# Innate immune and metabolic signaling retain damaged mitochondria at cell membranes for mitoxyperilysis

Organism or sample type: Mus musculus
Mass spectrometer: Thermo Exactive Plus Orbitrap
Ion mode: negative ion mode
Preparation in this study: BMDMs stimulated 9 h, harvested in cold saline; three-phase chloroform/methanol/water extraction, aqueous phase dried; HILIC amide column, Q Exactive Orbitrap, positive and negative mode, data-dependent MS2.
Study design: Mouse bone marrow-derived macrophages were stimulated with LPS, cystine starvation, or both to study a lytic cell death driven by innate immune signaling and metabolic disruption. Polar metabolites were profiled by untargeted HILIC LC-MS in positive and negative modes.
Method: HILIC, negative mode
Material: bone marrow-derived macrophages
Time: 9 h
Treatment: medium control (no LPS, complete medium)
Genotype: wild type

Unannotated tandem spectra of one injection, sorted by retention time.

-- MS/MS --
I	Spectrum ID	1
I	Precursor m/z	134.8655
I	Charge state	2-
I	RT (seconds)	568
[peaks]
- 134.866 (100)
- 134.895 (32)

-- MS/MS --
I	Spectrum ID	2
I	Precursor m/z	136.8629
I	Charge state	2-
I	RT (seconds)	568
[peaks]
- 93.035 (1)
- 93.046 (1)
- 136.863 (100)

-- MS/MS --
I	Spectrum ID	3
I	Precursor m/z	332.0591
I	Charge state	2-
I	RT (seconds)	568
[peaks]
- 68.515 (44)
- 85.802 (52)
- 86.820 (45)
- 91.632 (46)
- 94.143 (45)
- 106.168 (49)
- 106.293 (51)
- 107.649 (51)
- 107.747 (44)
- 112.037 (51)
- 112.904 (50)
- 123.622 (47)
- 134.047 (100)
- 136.296 (60)
- 142.005 (55)
- 147.353 (54)
- 162.107 (50)
- 183.830 (52)
- 232.688 (56)
- 294.583 (61)
- 295.584 (60)
- 343.318 (58)

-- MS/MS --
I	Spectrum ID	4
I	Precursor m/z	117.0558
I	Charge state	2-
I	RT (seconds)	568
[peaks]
- 59.013 (100)
- 71.050 (26)
- 73.029 (50)
- 87.045 (15)
- 99.926 (96)
- 117.056 (76)

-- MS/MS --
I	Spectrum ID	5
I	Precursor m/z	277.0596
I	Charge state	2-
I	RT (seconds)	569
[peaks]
- 54.145 (8)
- 58.976 (7)
- 67.679 (8)
- 78.034 (8)
- 79.565 (9)
- 81.413 (8)
- 87.056 (20)
- 93.034 (23)
- 96.206 (10)
- 102.240 (11)
- 121.200 (8)
- 125.036 (16)
- 129.067 (100)
- 134.037 (10)
- 147.045 (17)
- 160.853 (9)
- 164.072 (49)
- 170.199 (9)
- 191.119 (68)
- 231.713 (9)
- 250.694 (9)
- 265.039 (10)

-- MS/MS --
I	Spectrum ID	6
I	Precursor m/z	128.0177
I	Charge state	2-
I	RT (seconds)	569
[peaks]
- 57.975 (82)
- 58.976 (1)
- 58.996 (11)
- 74.991 (4)
- 84.045 (10)
- 84.999 (4)
- 85.029 (4)
- 86.007 (26)
- 87.999 (1)
- 91.631 (3)
- 91.634 (10)
- 94.030 (4)
- 101.007 (100)
- 121.031 (1)
- 128.018 (87)

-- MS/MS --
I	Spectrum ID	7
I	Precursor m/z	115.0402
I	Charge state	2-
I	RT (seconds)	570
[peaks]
- 69.034 (19)
- 71.013 (17)
- 71.050 (34)
- 97.030 (3)
- 113.024 (3)
- 115.040 (100)

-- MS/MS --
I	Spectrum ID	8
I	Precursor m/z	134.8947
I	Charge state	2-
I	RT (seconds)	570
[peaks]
- 134.866 (100)
- 134.895 (38)

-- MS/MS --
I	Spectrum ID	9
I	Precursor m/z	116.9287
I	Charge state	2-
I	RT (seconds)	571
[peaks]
- 59.013 (23)
- 71.050 (4)
- 73.029 (6)
- 87.045 (1)
- 99.926 (12)
- 116.929 (100)

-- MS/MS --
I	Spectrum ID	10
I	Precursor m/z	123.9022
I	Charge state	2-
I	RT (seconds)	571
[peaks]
- 74.104 (1)
- 79.957 (1)
- 123.902 (100)

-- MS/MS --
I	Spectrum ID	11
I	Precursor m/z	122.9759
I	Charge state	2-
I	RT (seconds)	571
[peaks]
- 59.013 (2)
- 64.970 (2)
- 79.957 (66)
- 94.981 (54)
- 122.976 (100)

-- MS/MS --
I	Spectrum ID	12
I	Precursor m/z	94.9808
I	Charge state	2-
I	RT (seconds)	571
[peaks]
- 79.957 (33)
- 94.981 (100)

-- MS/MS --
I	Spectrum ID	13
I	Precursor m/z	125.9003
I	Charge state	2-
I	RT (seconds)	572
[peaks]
- 56.980 (9)
- 57.975 (6)
- 83.991 (3)
- 125.900 (100)

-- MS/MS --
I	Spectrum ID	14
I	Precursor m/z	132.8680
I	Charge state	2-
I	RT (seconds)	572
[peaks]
- 132.868 (100)
- 132.900 (3)
- 133.051 (1)

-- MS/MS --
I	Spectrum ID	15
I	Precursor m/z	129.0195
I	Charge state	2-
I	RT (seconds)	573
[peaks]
- 85.029 (100)
- 129.020 (9)

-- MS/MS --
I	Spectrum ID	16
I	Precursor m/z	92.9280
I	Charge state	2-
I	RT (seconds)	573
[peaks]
- 92.928 (100)
- 93.035 (5)

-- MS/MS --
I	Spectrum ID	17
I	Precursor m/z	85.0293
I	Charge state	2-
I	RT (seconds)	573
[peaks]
- 85.029 (100)
- 91.633 (2)

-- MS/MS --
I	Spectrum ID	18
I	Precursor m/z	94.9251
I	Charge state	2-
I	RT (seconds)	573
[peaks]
- 79.957 (62)
- 94.925 (100)

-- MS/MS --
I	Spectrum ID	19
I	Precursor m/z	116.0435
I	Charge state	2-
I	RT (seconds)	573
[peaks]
- 52.611 (1)
- 56.947 (1)
- 59.013 (1)
- 64.700 (1)
- 69.034 (4)
- 70.038 (17)
- 71.013 (6)
- 71.050 (7)
- 72.017 (8)
- 72.053 (28)
- 73.446 (1)
- 91.633 (1)
- 96.440 (1)
- 98.025 (1)
- 98.033 (3)
- 99.926 (11)
- 114.028 (4)
- 116.044 (100)
- 126.154 (1)

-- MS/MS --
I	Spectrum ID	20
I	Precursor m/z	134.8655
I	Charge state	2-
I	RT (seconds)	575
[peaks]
- 99.926 (1)
- 134.866 (100)

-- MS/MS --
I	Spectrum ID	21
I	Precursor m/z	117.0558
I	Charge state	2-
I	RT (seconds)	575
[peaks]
- 59.013 (100)
- 71.050 (6)
- 73.029 (8)
- 99.926 (20)
- 117.056 (47)

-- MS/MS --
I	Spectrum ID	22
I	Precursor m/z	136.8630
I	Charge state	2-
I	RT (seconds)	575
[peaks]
- 93.035 (1)
- 136.863 (100)

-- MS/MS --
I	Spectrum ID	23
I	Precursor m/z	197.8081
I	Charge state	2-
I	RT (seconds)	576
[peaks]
- 91.633 (2)
- 160.842 (35)
- 162.839 (100)
- 197.808 (68)

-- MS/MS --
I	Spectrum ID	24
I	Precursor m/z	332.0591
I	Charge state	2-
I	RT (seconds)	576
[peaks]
- 52.207 (70)
- 57.049 (68)
- 72.896 (82)
- 75.342 (93)
- 75.450 (85)
- 86.114 (82)
- 92.462 (67)
- 106.454 (84)
- 107.305 (79)
- 108.821 (95)
- 120.853 (87)
- 150.507 (92)
- 161.250 (90)
- 175.092 (89)
- 182.952 (87)
- 248.504 (100)
- 354.878 (98)

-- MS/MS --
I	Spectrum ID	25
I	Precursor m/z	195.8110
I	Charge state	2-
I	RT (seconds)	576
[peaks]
- 79.957 (1)
- 80.965 (2)
- 91.633 (2)
- 124.007 (5)
- 152.003 (5)
- 158.847 (3)
- 160.842 (100)
- 195.811 (57)

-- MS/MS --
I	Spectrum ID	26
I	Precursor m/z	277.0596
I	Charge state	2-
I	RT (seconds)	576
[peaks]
- 82.348 (18)
- 86.703 (20)
- 88.432 (18)
- 93.034 (100)
- 93.306 (20)
- 98.311 (21)
- 107.566 (19)
- 109.608 (20)
- 114.747 (19)
- 123.575 (22)
- 125.036 (76)
- 126.594 (21)
- 128.870 (19)
- 129.067 (36)
- 164.072 (28)
- 199.287 (22)
- 200.601 (21)
- 207.683 (20)
- 241.901 (21)
- 266.504 (23)
- 280.672 (21)
- 287.818 (23)

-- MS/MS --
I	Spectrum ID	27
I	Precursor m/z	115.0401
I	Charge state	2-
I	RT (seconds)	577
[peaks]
- 69.034 (20)
- 71.013 (17)
- 71.050 (35)
- 97.029 (4)
- 113.025 (3)
- 115.040 (100)
- 131.535 (1)

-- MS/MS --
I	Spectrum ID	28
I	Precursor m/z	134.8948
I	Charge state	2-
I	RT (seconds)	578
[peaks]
- 99.926 (1)
- 134.895 (100)

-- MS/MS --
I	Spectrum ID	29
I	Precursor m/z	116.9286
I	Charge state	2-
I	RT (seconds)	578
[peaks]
- 59.013 (48)
- 71.050 (4)
- 73.029 (5)
- 99.926 (12)
- 116.929 (100)

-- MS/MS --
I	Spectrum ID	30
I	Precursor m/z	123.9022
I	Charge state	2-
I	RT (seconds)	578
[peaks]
- 79.957 (1)
- 123.902 (100)

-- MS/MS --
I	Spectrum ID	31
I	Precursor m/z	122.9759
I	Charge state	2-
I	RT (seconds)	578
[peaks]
- 59.013 (1)
- 64.970 (2)
- 79.957 (62)
- 94.981 (55)
- 122.976 (100)

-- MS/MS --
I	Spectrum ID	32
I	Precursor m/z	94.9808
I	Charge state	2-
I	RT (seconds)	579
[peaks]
- 76.970 (1)
- 79.957 (33)
- 91.633 (1)
- 94.981 (100)

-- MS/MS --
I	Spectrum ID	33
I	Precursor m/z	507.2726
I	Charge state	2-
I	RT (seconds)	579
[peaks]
- 78.959 (2)
- 152.996 (9)
- 171.007 (2)
- 245.043 (1)
- 279.233 (100)

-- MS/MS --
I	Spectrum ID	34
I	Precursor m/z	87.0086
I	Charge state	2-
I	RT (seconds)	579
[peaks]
- 51.717 (3)
- 52.498 (3)
- 61.102 (2)
- 64.406 (2)
- 69.906 (3)
- 72.706 (3)
- 81.327 (3)
- 87.009 (100)
- 89.612 (3)
- 91.502 (3)
- 99.080 (3)
- 102.890 (3)

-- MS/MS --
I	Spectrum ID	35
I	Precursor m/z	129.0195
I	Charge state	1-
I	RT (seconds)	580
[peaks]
- 85.029 (100)
- 129.019 (9)

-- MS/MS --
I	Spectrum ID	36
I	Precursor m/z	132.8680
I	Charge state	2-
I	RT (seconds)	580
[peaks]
- 75.008 (1)
- 132.868 (100)

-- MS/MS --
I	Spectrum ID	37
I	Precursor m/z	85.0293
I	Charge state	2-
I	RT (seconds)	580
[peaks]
- 85.029 (100)
- 102.186 (1)

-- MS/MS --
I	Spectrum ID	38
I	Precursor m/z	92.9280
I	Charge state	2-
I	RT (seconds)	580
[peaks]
- 92.928 (100)
- 93.035 (9)

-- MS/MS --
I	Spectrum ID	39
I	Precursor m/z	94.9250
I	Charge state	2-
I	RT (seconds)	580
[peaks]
- 76.970 (1)
- 79.957 (84)
- 94.925 (100)

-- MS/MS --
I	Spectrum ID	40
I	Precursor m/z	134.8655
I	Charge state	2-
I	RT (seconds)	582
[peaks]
- 99.926 (1)
- 134.866 (100)

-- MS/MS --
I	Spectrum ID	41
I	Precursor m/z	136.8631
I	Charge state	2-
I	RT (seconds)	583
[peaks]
- 79.957 (1)
- 93.035 (2)
- 99.926 (1)
- 136.863 (100)

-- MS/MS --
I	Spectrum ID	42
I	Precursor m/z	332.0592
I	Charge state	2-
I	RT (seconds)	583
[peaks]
- 66.368 (29)
- 66.856 (25)
- 89.771 (28)
- 91.631 (52)
- 91.634 (100)
- 93.750 (32)
- 108.405 (29)
- 115.933 (27)
- 116.189 (32)
- 134.047 (52)
- 148.103 (31)
- 151.681 (36)
- 167.640 (35)
- 237.212 (32)
- 286.227 (34)

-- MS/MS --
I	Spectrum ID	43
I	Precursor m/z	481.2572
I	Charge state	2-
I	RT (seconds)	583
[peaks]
- 78.959 (1)
- 152.996 (8)
- 171.007 (1)
- 245.043 (1)
- 253.217 (100)

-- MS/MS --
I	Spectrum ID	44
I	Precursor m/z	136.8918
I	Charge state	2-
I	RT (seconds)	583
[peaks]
- 93.035 (4)
- 99.926 (1)
- 136.892 (100)

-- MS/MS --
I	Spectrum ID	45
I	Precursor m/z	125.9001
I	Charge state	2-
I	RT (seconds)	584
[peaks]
- 56.980 (6)
- 57.975 (3)
- 83.991 (2)
- 125.900 (100)

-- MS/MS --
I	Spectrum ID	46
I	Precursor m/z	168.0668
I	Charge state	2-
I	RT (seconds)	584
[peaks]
- 107.038 (1)
- 108.046 (6)
- 121.053 (4)
- 122.061 (33)
- 132.868 (55)
- 135.033 (2)
- 138.056 (16)
- 150.056 (100)
- 166.051 (26)
- 168.067 (31)

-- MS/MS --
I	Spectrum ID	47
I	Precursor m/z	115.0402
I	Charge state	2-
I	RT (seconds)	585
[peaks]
- 59.013 (1)
- 69.034 (17)
- 71.013 (17)
- 71.050 (37)
- 85.029 (1)
- 97.029 (12)
- 97.931 (4)
- 113.025 (2)
- 115.040 (100)
- 116.895 (1)
- 130.656 (1)

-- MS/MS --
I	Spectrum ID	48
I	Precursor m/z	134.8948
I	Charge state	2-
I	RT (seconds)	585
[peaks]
- 99.926 (1)
- 134.895 (100)

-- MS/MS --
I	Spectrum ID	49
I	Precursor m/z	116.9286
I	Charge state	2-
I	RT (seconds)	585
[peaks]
- 59.013 (8)
- 71.050 (4)
- 73.029 (8)
- 99.009 (1)
- 99.926 (13)
- 116.929 (100)

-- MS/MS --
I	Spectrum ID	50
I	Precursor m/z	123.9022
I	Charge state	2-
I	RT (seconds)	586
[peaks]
- 79.957 (1)
- 123.902 (100)

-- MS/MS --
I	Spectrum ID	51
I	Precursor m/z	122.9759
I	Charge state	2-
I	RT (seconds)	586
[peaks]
- 59.013 (1)
- 64.970 (3)
- 78.986 (1)
- 79.957 (61)
- 94.981 (54)
- 122.976 (100)

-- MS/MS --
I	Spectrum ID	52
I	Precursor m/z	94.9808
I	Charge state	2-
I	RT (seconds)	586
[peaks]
- 76.970 (1)
- 79.957 (30)
- 94.981 (100)

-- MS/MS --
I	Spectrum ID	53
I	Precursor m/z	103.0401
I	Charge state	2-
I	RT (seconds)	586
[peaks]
- 57.034 (2)
- 73.029 (100)
- 103.040 (24)

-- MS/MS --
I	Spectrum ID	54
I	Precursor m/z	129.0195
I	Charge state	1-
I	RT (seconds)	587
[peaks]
- 85.029 (100)
- 129.020 (10)

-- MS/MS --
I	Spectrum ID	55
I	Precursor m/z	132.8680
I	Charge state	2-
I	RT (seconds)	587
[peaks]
- 75.008 (1)
- 132.868 (100)

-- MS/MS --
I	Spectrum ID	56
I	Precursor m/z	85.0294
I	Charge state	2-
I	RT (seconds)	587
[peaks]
- 64.750 (1)
- 85.029 (100)
- 89.543 (1)
- 91.633 (1)

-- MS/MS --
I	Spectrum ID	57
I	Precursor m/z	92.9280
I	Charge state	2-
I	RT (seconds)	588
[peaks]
- 92.928 (100)
- 93.035 (14)

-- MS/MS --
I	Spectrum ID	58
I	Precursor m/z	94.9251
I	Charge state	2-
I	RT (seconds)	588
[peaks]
- 76.970 (2)
- 79.957 (75)
- 94.925 (100)

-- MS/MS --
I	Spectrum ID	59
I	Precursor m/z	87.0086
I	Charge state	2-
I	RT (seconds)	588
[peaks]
- 51.463 (3)
- 51.756 (5)
- 54.401 (4)
- 55.463 (4)
- 59.074 (4)
- 75.294 (4)
- 81.144 (4)
- 87.009 (100)
- 92.442 (5)

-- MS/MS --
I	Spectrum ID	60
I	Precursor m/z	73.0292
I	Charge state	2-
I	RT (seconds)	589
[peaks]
- 50.899 (1)
- 53.484 (1)
- 55.018 (11)
- 62.499 (1)
- 63.009 (1)
- 64.140 (1)
- 69.593 (1)
- 73.029 (100)
- 83.813 (1)

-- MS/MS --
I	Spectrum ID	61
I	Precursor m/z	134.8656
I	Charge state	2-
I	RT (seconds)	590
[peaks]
- 99.926 (1)
- 134.866 (100)

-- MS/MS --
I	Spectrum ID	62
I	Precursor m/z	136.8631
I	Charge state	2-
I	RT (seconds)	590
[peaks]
- 93.035 (2)
- 99.926 (1)
- 136.863 (100)

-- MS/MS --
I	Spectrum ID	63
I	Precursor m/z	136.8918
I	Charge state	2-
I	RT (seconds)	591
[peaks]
- 93.035 (4)
- 99.926 (1)
- 136.892 (100)
